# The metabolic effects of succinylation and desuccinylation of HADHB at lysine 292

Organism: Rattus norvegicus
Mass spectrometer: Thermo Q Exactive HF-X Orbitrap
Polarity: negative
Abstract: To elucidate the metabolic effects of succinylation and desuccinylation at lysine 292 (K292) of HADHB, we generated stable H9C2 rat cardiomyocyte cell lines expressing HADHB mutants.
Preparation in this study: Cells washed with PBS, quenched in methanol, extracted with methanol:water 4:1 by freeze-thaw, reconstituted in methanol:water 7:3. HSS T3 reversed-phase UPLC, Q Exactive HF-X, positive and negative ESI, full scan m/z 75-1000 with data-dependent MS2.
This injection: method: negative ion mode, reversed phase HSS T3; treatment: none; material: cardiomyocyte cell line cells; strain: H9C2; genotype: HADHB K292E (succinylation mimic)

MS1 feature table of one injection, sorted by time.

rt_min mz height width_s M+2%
6.58 97.040 7.9e5 7 -
6.58 295.263 7.8e5 15 -
6.58 225.051 7.5e5 4 -
6.58 279.232 7.5e5 9 -
6.58 122.024 6.5e5 4 -
6.59 303.233 3.6e6 9 -
6.59 241.180 3.2e6 25 -
6.59 433.281 2.4e6 5 -
6.59 679.579 2.3e6 3 -
6.59 351.086 2.0e6 5 -
6.59 540.328 2.0e6 7 -
6.59 885.550 2.0e6 34 -
6.59 346.227 1.7e6 4 -
6.59 775.540 1.6e6 36 -
6.59 413.319 1.5e6 3 -
6.59 98.826 1.3e6 4 -
6.59 256.191 1.3e6 5 -
6.59 698.516 1.1e6 13 -
6.59 570.321 1.0e6 5 -
6.59 608.324 9.0e5 7 -
6.59 301.014 7.1e5 6 -
6.59 99.078 5.6e5 3 -
6.60 454.324 3.2e6 5 -
6.60 183.138 2.5e6 15 -
6.60 510.286 2.1e6 28 -
6.61 700.527 2.3e6 10 -
6.61 777.562 1.4e6 9 -
6.61 771.511 1.2e6 33 -
6.61 511.301 1.0e6 8 -
6.61 626.344 1.0e6 6 -
6.61 211.079 9.6e5 3 -
6.61 125.068 9.6e5 5 -
6.63 315.253 4.5e6 7 -
6.63 135.894 3.2e6 22 -
6.63 174.014 1.9e6 10 -
6.63 229.144 1.3e6 6 -
6.63 510.353 1.2e6 7 -
6.63 109.585 9.7e5 6 -
6.64 937.615 3.2e6 4 -
6.64 109.334 3.2e6 6 -
6.64 97.075 2.0e6 4 -
6.64 97.187 1.9e6 5 -
6.64 106.040 1.4e6 7 -
6.64 160.133 1.4e6 5 -
6.64 97.191 1.3e6 5 -
6.64 109.210 1.1e6 5 -
6.64 263.130 7.1e5 13 -
6.65 109.087 4.8e6 7 -
6.65 437.270 4.0e6 7 -
6.65 433.317 3.5e6 7 -
6.65 602.344 2.2e6 9 -
6.65 767.546 1.3e6 6 -
6.66 349.055 3.4e6 4 -
6.66 872.680 3.1e6 5 -
6.66 578.345 3.0e6 10 -
6.66 94.979 3.0e6 6 -
6.66 509.352 2.4e6 7 -
6.66 109.338 2.3e6 6 -
6.66 434.323 2.1e6 5 -
6.66 469.292 1.3e6 16 -
6.66 963.632 1.1e6 5 -
6.66 78.269 9.4e5 4 -
6.66 97.299 9.0e5 3 -
6.68 617.272 1.8e6 13 -
6.68 351.052 1.7e6 4 -
6.68 92.020 1.4e6 4 -
6.68 222.076 1.3e6 6 -
6.68 846.612 1.1e6 9 -
6.68 136.862 1.1e6 6 -
6.69 132.899 1.6e6 22 -
6.69 229.180 1.5e6 22 -
6.69 521.352 1.0e6 8 -
6.69 118.931 9.6e5 16 -
6.70 257.176 3.5e6 7 -
6.70 132.867 2.3e6 30 -
6.70 464.277 1.9e6 7 -
6.70 487.289 1.4e6 49 -
6.70 585.305 1.4e6 20 -
6.70 566.343 1.3e6 7 -
6.70 283.192 9.6e5 19 -
6.70 377.012 7.2e5 8 -
6.71 277.144 3.9e6 6 -
6.71 356.282 1.2e6 4 -
6.72 762.591 2.9e6 5 -
6.72 422.265 2.0e6 6 -
6.72 838.696 1.8e6 4 -
6.72 223.097 1.8e6 5 -
6.72 267.195 1.7e6 14 -
6.72 582.374 1.3e6 9 -
6.72 820.598 1.3e6 11 -
6.72 211.170 1.2e6 5 -
6.72 868.611 9.7e5 10 -
6.72 839.687 9.4e5 4 -
6.72 866.594 9.0e5 5 -
6.72 805.577 8.1e5 9 -
6.72 392.287 7.9e5 4 -
6.72 257.212 6.8e5 7 -
6.72 142.019 6.6e5 5 -
6.72 130.050 5.4e5 5 -
6.74 752.555 1.1e6 10 -
